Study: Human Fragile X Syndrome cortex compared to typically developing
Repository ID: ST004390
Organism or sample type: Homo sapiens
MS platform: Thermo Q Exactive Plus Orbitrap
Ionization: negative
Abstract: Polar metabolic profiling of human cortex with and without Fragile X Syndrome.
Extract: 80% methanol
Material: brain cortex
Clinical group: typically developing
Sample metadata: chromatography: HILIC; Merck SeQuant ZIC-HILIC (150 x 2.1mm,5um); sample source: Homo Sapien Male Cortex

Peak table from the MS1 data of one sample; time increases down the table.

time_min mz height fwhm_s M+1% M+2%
7.65 80.964 8.7e4 165 - -
7.65 157.051 7.1e4 6 - -
7.65 273.121 7.0e4 25 17 -
7.65 171.066 6.5e4 15 - -
7.65 434.134 5.3e4 9 - -
7.65 121.051 5.0e4 6 - -
7.65 167.057 3.3e4 16 - -
7.65 330.087 2.9e4 6 - -
7.66 279.089 4.9e4 4 - -
7.66 272.063 4.7e4 10 - -
7.66 345.104 3.0e4 12 - -
7.68 161.056 3.1e5 29 - -
7.68 243.046 5.0e4 9 - -
7.68 113.060 3.1e4 13 - -
7.68 363.023 1.6e5 25 - -
7.68 230.067 1.4e5 20 - -
7.70 203.053 2.6e5 13 9 -
7.70 239.115 1.3e5 13 14 -
7.70 223.028 4.7e4 23 - -
7.70 268.105 6.1e4 34 - -
7.72 87.007 1.5e5 9 - -
7.72 163.060 1.5e5 19 - -
7.72 259.816 5.6e4 7 - -
7.72 221.051 4.8e4 18 - -
7.72 279.048 4.1e4 16 - -
7.72 132.065 2.9e4 10 - -
7.75 255.822 1.8e5 6 - -
7.75 257.819 1.6e5 7 - -
7.75 170.832 1.4e5 14 - -
7.75 168.835 1.0e5 13 - -
7.75 172.829 8.0e4 9 - -
7.75 207.068 7.0e4 20 - -
7.77 208.934 2.8e5 24 - -
7.77 185.012 8.2e4 25 - -
7.77 174.828 3.8e4 9 - -
7.78 354.109 8.6e4 13 - -
7.78 239.030 5.7e4 7 - -
7.80 189.087 2.2e5 17 - -
7.80 245.125 1.6e5 16 10 -
7.80 210.931 1.3e5 23 - -
7.80 286.912 5.6e4 16 - -
7.80 855.851 5.5e4 20 - -
7.80 309.077 5.3e4 16 - -
7.80 362.027 4.8e4 22 - -
7.80 288.909 3.1e4 12 - -
7.80 441.000 3.0e4 23 - -
7.82 355.105 3.3e5 13 15 5
7.82 284.049 1.3e5 14 - -
7.82 328.062 4.2e4 6 - -
7.82 267.035 4.0e4 13 - -
7.82 368.054 3.7e4 11 - -
7.82 209.934 3.5e4 17 - -
7.83 400.135 3.2e5 16 - -
7.83 326.065 8.8e4 10 - -
7.83 360.087 5.9e4 30 25 -
7.84 87.007 2.8e5 7 - -
7.84 93.044 1.6e5 7 - -
7.84 134.894 1.2e5 27 - -
7.84 213.088 1.1e5 24 - -
7.84 262.996 7.4e4 13 - -
7.84 176.009 5.0e4 17 - -
7.84 136.891 4.3e4 22 - -
7.84 97.028 3.1e4 16 - -
7.84 179.841 3.1e4 6 - -
7.85 498.164 7.7e4 13 28 -
7.87 248.044 2.4e5 16 16 -
7.87 159.065 1.1e5 43 - -
7.87 170.045 8.5e4 16 - -
7.87 260.998 8.0e4 13 - -
7.87 366.058 7.3e4 11 13 -
7.87 143.034 5.6e4 75 - -
7.87 193.815 5.5e4 23 - -
7.87 381.085 4.2e4 20 - -
7.87 285.062 3.4e4 11 - -
7.87 335.065 7.9e4 19 16 -
7.87 312.044 5.6e4 17 - -
7.87 565.202 3.8e4 13 - -
7.87 526.159 3.1e4 13 - -
7.89 313.041 1.9e5 16 - -
7.89 78.958 1.9e5 13 - -
7.89 288.993 1.7e5 11 12 93
7.89 401.136 8.4e4 16 - -
7.89 319.003 7.2e4 16 - -
7.89 154.053 7.2e4 14 - -
7.89 214.017 6.3e4 14 - -
7.89 272.944 3.5e4 11 - -
7.89 270.946 3.1e4 10 - -
7.89 217.071 3.1e4 7 - -
7.90 428.146 2.3e5 11 - -
7.90 300.130 7.9e4 11 - -
7.92 426.130 2.1e5 15 - -
7.92 220.048 1.5e5 17 - -
7.92 107.035 1.5e5 10 - -
7.92 201.801 1.4e5 23 - -
7.92 328.125 1.4e5 10 - -
7.92 191.055 1.2e5 23 - -
7.92 132.056 1.0e5 11 - -
7.92 321.001 8.2e4 14 - -
7.92 83.012 6.7e4 45 - -
7.92 103.998 4.4e4 32 - -
7.92 91.029 4.4e4 13 - -
7.92 346.137 4.0e4 20 - -
7.92 318.131 3.9e4 24 - -
7.92 212.008 3.7e4 13 - -
7.92 331.114 4.6e4 10 - -
7.94 87.007 2.7e5 23 - -
7.94 80.915 2.5e5 21 - -
7.94 78.918 2.0e5 24 - -
7.94 212.020 2.0e5 14 - -
7.94 308.116 1.9e5 11 17 -
7.94 288.120 1.7e5 20 13 -
7.94 217.119 1.5e5 17 - -
7.94 92.927 1.4e5 20 - -
7.94 94.924 1.1e5 21 - -
7.94 72.008 8.6e4 16 - -
7.94 188.067 8.4e4 27 - -
7.94 253.131 6.0e4 14 - -
7.94 329.040 4.0e4 14 - -
7.94 196.064 3.8e4 14 - -
7.94 201.113 3.6e4 16 - -
7.94 293.082 3.5e4 17 - -
7.94 228.064 8.3e4 16 - -
7.94 228.009 6.4e4 24 - -
7.94 307.120 4.1e4 9 22 -
7.94 390.022 4.0e4 15 - -
7.96 364.136 2.2e5 11 19 -
7.96 456.141 1.7e5 11 - -
7.96 164.835 1.6e5 20 - -
7.96 391.018 1.2e5 23 14 -
7.96 176.043 9.6e4 16 - -
7.96 187.060 8.2e4 17 - -
7.96 221.066 8.0e4 15 - -
7.96 175.060 7.6e4 31 - -
7.96 246.956 6.2e4 10 - -
7.96 246.057 6.1e4 20 - -
7.96 154.072 4.7e4 7 - -
7.96 359.194 4.5e4 20 - -
7.96 293.075 4.4e4 15 - -
7.96 289.116 4.2e4 19 - -
7.96 243.027 3.8e4 13 - -
7.96 158.030 3.2e4 16 - -
7.96 358.136 3.1e4 11 - -
7.96 206.030 3.0e4 25 - -
7.97 343.051 8.6e4 23 - -
7.97 486.152 5.3e4 16 - -
7.97 335.115 4.5e4 10 - -
7.99 276.057 2.6e5 18 - -
7.99 336.111 1.8e5 10 15 -
7.99 131.034 1.8e5 29 - -
7.99 487.148 1.6e5 14 - -
7.99 366.048 9.6e4 11 - -
7.99 108.055 5.6e4 20 - -
7.99 112.987 5.4e4 24 - -
7.99 766.109 5.4e4 22 - -
7.99 375.153 4.6e4 13 - -
7.99 247.955 4.3e4 14 - -
7.99 231.110 4.0e4 15 - -
7.99 163.839 3.6e4 9 - -
7.99 158.846 3.6e4 16 - -
7.99 133.991 3.2e4 10 - -
7.99 157.050 3.0e4 16 - -
7.99 423.143 3.0e4 10 - -
7.99 365.125 2.9e4 13 - -
7.99 394.147 1.7e5 13 16 -
7.99 259.105 1.4e5 25 - -
7.99 318.109 4.5e4 16 19 -
8.01 155.058 2.9e5 17 - -
8.01 137.035 2.8e5 14 - -
8.01 96.968 1.7e5 29 - -
8.01 226.012 1.7e5 21 - -
8.01 411.165 1.3e5 13 - -
8.01 366.121 1.1e5 11 23 -
8.01 183.006 9.7e4 13 - -
8.01 278.054 8.9e4 17 - -
8.01 174.040 7.0e4 21 - -
8.01 382.551 6.6e4 27 38 -
8.01 347.075 5.6e4 13 - -
8.01 398.120 5.1e4 14 - -
8.01 185.117 4.8e4 171 - -
8.01 404.014 4.0e4 15 - -
8.01 192.070 3.7e4 10 - -
8.01 216.068 3.4e4 6 - -
8.01 124.039 3.1e4 9 - -
8.01 86.023 3.1e4 6 - -
8.01 345.142 3.0e4 23 - -
8.02 603.159 5.0e4 14 27 -
8.02 488.151 3.7e4 14 27 -
8.02 261.120 2.9e4 19 - -
8.04 218.078 3.5e5 21 8 -
8.04 145.061 3.1e5 4 - -
8.04 99.007 2.7e5 41 - -
8.04 78.958 2.5e5 7 - -
8.04 311.038 2.3e5 16 - -
8.04 347.060 2.1e5 24 - -
8.04 294.070 2.0e5 15 10 -
8.04 136.051 1.6e5 17 - -
8.04 204.033 5.9e4 17 - -
8.04 98.966 4.9e4 19 - -
8.04 420.032 3.7e4 17 - -
8.04 135.044 3.5e4 6 - -
8.04 245.958 7.2e4 14 - -
8.04 396.120 7.0e4 17 - -
8.04 554.212 5.7e4 14 20 38
8.04 424.034 4.5e4 19 - -
8.04 264.055 3.4e4 20 - -
8.06 365.051 2.3e5 17 - -
8.06 111.008 2.0e5 26 - -
8.06 166.038 2.0e5 13 - -
8.06 227.999 1.2e5 26 - -
8.06 282.065 1.0e5 19 - -
8.06 367.046 8.9e4 16 - -
8.06 89.026 7.9e4 24 - -
8.06 74.992 7.5e4 21 - -
8.06 136.862 7.5e4 26 - -
8.06 190.017 7.3e4 17 - -
8.06 292.085 5.8e4 10 - -
8.06 81.044 5.1e4 21 - -
8.06 142.050 4.0e4 17 - -
8.06 241.072 3.2e4 6 - -
8.06 271.103 2.9e4 14 - -
8.06 397.116 2.8e5 17 - -
8.06 257.099 6.5e4 17 16 -
8.06 306.100 5.6e4 14 - -
8.06 541.058 4.1e4 30 - -
8.08 132.867 2.7e5 29 - -
8.08 188.020 1.9e5 16 - -
8.08 134.864 1.6e5 27 - -
8.08 226.048 1.4e5 17 - -
8.08 152.995 9.6e4 20 - -
8.08 319.099 7.6e4 17 - -
8.08 297.108 7.1e4 10 - -
8.08 168.035 7.0e4 13 - -
8.08 302.101 6.8e4 15 - -
8.08 211.001 6.0e4 16 - -
8.08 190.035 4.9e4 23 - -
8.08 124.987 4.7e4 24 - -
8.08 181.026 4.6e4 19 - -
8.08 232.082 4.2e4 16 - -
8.08 125.000 4.1e4 17 - -
8.08 158.081 3.3e4 14 - -
8.11 220.028 6.2e4 14 - -
8.11 174.012 5.8e4 33 - -
8.11 348.061 4.7e4 23 - -
8.11 690.317 4.1e4 10 24 37
8.11 145.998 3.8e4 9 - -
8.11 238.075 3.6e4 9 - -
8.11 540.054 2.6e5 26 - -
8.11 307.114 9.0e4 13 - -
8.11 559.248 5.2e4 11 - -
8.13 353.090 2.9e5 10 14 3
8.13 208.985 2.8e5 23 - -
8.13 662.103 1.5e5 24 - -
8.13 421.029 1.1e5 19 - -
8.13 210.982 1.1e5 19 - -
8.13 281.027 9.5e4 14 - -
8.13 154.069 9.0e4 14 - -
8.13 249.056 8.5e4 10 - -
8.13 262.105 4.1e4 17 - -
8.13 316.115 3.6e4 9 - -
8.13 339.074 3.4e4 16 - -
8.13 342.055 3.4e4 21 - -
8.14 346.992 5.0e4 9 - -
8.14 287.054 4.4e4 13 - -
8.15 247.059 2.1e5 11 - -
8.15 269.014 1.0e5 10 - -
8.15 88.031 9.2e4 4 - -
8.15 145.054 7.3e4 6 - -
8.15 366.109 6.2e4 11 - -
8.15 88.046 6.0e4 9 - -
8.15 263.071 5.2e4 24 - -
8.15 793.173 5.1e4 11 - -
8.15 186.019 3.7e4 11 - -
8.16 341.052 3.0e4 11 - -
8.18 152.043 2.5e5 16 - -
8.18 367.105 2.2e5 11 16 -
8.18 170.041 8.1e4 16 - -
8.18 341.150 7.4e4 14 - -
8.18 310.126 6.7e4 11 - -
8.18 148.043 5.1e4 13 - -
8.18 212.086 4.9e4 19 - -
8.18 227.992 4.4e4 31 - -
8.18 414.171 7.9e4 12 28 23
8.18 361.007 7.5e4 10 - -
8.18 352.093 7.5e4 11 - -
8.20 261.132 1.3e5 10 - -
8.20 174.076 8.4e4 24 - -
8.20 299.088 6.0e4 13 - -
8.20 322.095 5.8e4 23 - -
8.20 459.153 5.5e4 11 - -
8.20 187.108 4.8e4 14 - -
8.20 189.131 4.6e4 17 - -
8.20 392.202 4.5e4 13 - -
8.20 86.023 4.5e4 9 - -
8.20 275.088 3.8e4 30 - -
8.20 654.341 3.7e4 13 - -
8.20 386.150 3.3e4 16 - -
8.21 355.136 9.4e4 11 38 -
8.23 130.050 2.8e5 14 - -
8.23 369.085 2.2e5 11 15 -
8.23 90.043 1.2e5 16 - -
8.23 173.045 9.4e4 17 - -
8.23 257.078 8.4e4 20 - -
8.23 132.056 8.3e4 6 - -
8.23 131.058 7.9e4 17 - -
8.23 275.071 7.4e4 13 - -
8.23 97.027 6.9e4 13 - -
8.23 259.057 5.0e4 6 - -
8.23 241.092 4.0e4 10 - -
8.23 523.271 3.2e4 11 - -
8.23 499.108 4.5e4 16 45 -
8.23 663.106 3.8e4 28 - -
8.25 357.152 3.1e5 12 18 -
8.25 413.111 3.0e5 19 - -
8.25 325.125 2.4e5 16 16 -
8.25 385.147 2.1e5 14 - -
8.25 113.054 1.3e5 26 - -
8.25 402.165 1.3e5 10 16 -
8.25 319.078 1.2e5 18 16 -
8.25 195.069 1.1e5 7 - -
8.25 88.066 7.1e4 16 - -
8.25 384.119 6.6e4 13 - -
8.25 245.089 6.5e4 22 - -
8.25 206.030 4.9e4 7 - -
8.25 436.165 4.3e4 13 - -
8.25 242.151 4.0e4 27 - -
8.25 116.034 3.6e4 9 - -
8.25 164.115 3.5e4 7 - -
8.25 254.249 3.3e4 4 - -
8.25 385.116 2.4e5 16 15 3
8.25 429.170 1.1e5 13 23 -
8.25 445.148 3.1e4 11 - -
8.27 145.078 1.6e5 4 - -
8.27 368.088 7.1e4 10 - -
8.27 88.048 5.3e4 13 - -
8.27 213.186 4.6e4 6 - -
8.27 241.012 3.3e4 9 - -
8.28 412.115 7.6e4 23 - -
8.30 145.066 3.7e5 17 - -
8.30 145.069 2.4e5 18 - -
8.30 442.125 1.9e5 16 - -
8.30 145.117 1.5e5 8 - -
8.30 146.024 9.9e4 167 - -
8.30 147.067 9.2e4 18 - -
8.30 348.102 8.5e4 7 - -
8.30 285.073 7.8e4 16 - -
8.30 356.051 7.6e4 12 - -
8.30 159.102 7.4e4 13 - -
8.30 276.131 6.5e4 3 - -
8.30 315.056 4.4e4 11 - -
8.30 262.226 4.0e4 6 - -
8.30 98.006 4.0e4 7 - -
8.30 237.007 3.7e4 4 - -
8.30 451.165 4.1e4 10 - -
8.32 125.035 3.4e5 14 - -
8.32 414.130 3.1e5 12 - -
8.32 82.028 1.5e5 21 - -
8.32 444.170 1.4e5 10 28 12
8.32 444.125 1.2e5 15 25 -
8.32 125.017 1.2e5 16 - -
8.32 156.029 6.7e4 7 - -
8.32 314.087 6.6e4 13 - -
8.32 326.188 6.1e4 4 - -
8.32 228.081 5.6e4 6 - -
8.32 460.172 5.6e4 11 - -
8.32 414.115 5.6e4 22 - -
8.32 99.055 5.3e4 16 - -
8.32 399.060 4.2e4 11 - -
8.32 435.136 3.9e4 13 - -
8.32 417.071 3.4e4 11 - -
8.32 349.106 4.1e4 14 - -
8.32 293.069 3.8e4 16 - -
8.32 460.147 3.8e4 10 - -
8.34 159.029 1.8e5 14 - -
8.34 87.044 1.5e5 33 - -
8.34 216.051 1.3e5 16 - -
8.34 139.983 1.2e5 17 - -
8.34 291.131 9.6e4 11 - -
8.34 221.047 9.5e4 10 - -
8.34 415.055 8.4e4 8 17 -
8.34 185.041 7.9e4 20 - -
8.34 126.030 7.3e4 45 - -
8.34 337.089 5.7e4 10 - -
8.34 86.023 5.6e4 8 - -
8.34 356.150 5.1e4 13 - -
8.34 413.092 5.0e4 8 - -
8.34 430.110 3.6e4 7 - -
8.34 270.252 3.3e4 17 - -
8.34 407.080 3.2e4 17 - -
8.35 277.059 2.1e5 8 11 3
8.35 423.115 4.0e4 8 - -
8.37 87.007 3.5e5 8 - -
8.37 84.044 1.7e5 17 - -
8.37 168.014 1.6e5 21 - -
8.37 195.070 1.3e5 6 - -
8.37 188.047 1.2e5 17 - -
8.37 195.141 1.2e5 7 - -
8.37 391.110 7.7e4 7 - -
8.37 433.066 7.3e4 10 20 -
8.37 385.105 7.1e4 13 - -
8.37 201.019 6.8e4 18 - -
